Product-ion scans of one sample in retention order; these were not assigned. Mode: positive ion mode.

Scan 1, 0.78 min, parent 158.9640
Large [>20%] at m/z 154.046 148.037 147.022 144.028 141.960 141.093 139.966 114.973 97.991 89.942.

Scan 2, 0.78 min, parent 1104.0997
Large [>20%] at m/z 183.100 181.081.
Small [<20%] at m/z 935.890 863.267 539.386 343.109 325.082 228.121 184.112 183.126.

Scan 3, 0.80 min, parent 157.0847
Large [>20%] at m/z 157.083 128.944 112.086 107.001 97.991 93.066.

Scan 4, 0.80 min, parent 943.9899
Large [>20%] at m/z 943.988 941.616 826.672 808.530 481.474 304.960 241.176.
Small [<20%] at m/z 941.011 692.826 667.936.

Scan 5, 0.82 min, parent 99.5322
Large [>20%] at m/z 97.029 88.007 81.069 79.016.

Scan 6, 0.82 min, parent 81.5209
Large [>20%] at m/z 79.020.

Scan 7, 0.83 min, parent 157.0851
Large [>20%] at m/z 157.081 139.079 127.077 115.964 112.085 112.049 106.997 97.060 96.896.
Small [<20%] at m/z 134.981.

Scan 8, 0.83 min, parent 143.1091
Large [>20%] at m/z 143.106 125.111 125.093 125.063 124.036 119.018 107.088 102.972 97.969 84.958.

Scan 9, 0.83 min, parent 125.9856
Large [>20%] at m/z 125.983 115.029 112.016 107.948 97.061 84.960 80.992.

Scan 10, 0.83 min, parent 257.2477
Large [>20%] at m/z 257.245 239.145 237.945 197.916 196.048 175.112 117.098 109.103 103.075 95.085.

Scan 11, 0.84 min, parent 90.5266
Large [>20%] at m/z 88.022 88.005 82.536 79.519.

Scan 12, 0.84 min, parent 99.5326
Large [>20%] at m/z 91.023 88.024 79.020 74.941.

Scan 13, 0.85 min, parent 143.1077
Large [>20%] at m/z 143.107 134.083 125.987 125.095 125.022 113.962 107.084 98.079 84.960 84.947.

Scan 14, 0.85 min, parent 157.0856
Large [>20%] at m/z 157.086 145.042 139.110 139.038 137.033 133.053 122.024 111.015 110.103 93.037.

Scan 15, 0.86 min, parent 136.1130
Large [>20%] at m/z 136.112 127.044 120.012 115.027 97.991.
Small [<20%] at m/z 120.076 119.083 95.097 91.052 90.945.

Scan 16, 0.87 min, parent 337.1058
Large [>20%] at m/z 337.103.
Small [<20%] at m/z 335.170 308.928 277.058 209.070 186.038 183.000 171.038 109.101 101.058.

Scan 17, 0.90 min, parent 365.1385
Large [>20%] at m/z 365.137 363.251 342.172 331.217 305.952 281.174 249.009 223.089 183.104 165.055.

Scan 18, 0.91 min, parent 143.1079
Large [>20%] at m/z 143.105 133.975 131.054 125.990 125.115 125.096 125.062 99.087 85.070 84.958.

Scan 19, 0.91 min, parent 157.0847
Large [>20%] at m/z 157.083 106.995.
Small [<20%] at m/z 140.073 138.020 134.993 124.970 116.966 115.959 111.084 111.040.

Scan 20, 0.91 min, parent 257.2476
Large [>20%] at m/z 235.065 220.209 212.003 206.991 199.099 197.094 174.964 143.114 89.062 88.081.

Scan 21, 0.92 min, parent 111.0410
Large [>20%] at m/z 109.022 101.010 100.018 98.961 97.981 97.028 96.013 88.024 87.007 79.018.

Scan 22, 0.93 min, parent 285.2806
Large [>20%] at m/z 239.159 231.112 215.057 211.109 178.023 167.009 117.089 114.092 109.099 98.103.

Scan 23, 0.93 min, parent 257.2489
Large [>20%] at m/z 257.248 245.037 230.943 205.103 204.092 203.141 192.900 181.053 89.059 85.103.

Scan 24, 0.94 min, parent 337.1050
Large [>20%] at m/z 337.109 335.144 273.041 262.996 258.104 223.098 216.071 206.988 134.998 113.133.

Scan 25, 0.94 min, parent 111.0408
Large [>20%] at m/z 109.036 100.016 96.009 88.021 87.083 87.003 79.016.
Small [<20%] at m/z 97.010.

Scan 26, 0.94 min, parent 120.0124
Large [>20%] at m/z 120.009 114.978 97.026 96.998 93.070 84.962.
Small [<20%] at m/z 115.003.

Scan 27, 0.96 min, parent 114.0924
Large [>20%] at m/z 114.092.
Small [<20%] at m/z 108.843 97.989 96.994 87.064 86.061 84.960.

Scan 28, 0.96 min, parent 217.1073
Large [>20%] at m/z 192.994 186.014 183.098 181.013 166.005 164.129 157.087 143.069 125.985 124.073.

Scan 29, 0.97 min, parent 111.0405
Large [>20%] at m/z 109.033 102.029 100.038 99.016 97.010 96.013 91.023 88.023 87.005 79.018.

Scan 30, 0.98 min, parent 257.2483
Large [>20%] at m/z 257.247 241.062 237.930 207.026 203.149 196.912 158.958 155.061 126.038 119.085.

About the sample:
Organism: Homo sapiens
Instrument: maXis
Study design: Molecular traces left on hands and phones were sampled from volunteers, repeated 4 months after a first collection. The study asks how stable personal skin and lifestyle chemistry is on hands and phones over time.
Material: phone surface swab
Extract: ethanol-water (1:1)
Time: 4 months after first collection (Time2)
Method: maXis Impact, ESI positive
Data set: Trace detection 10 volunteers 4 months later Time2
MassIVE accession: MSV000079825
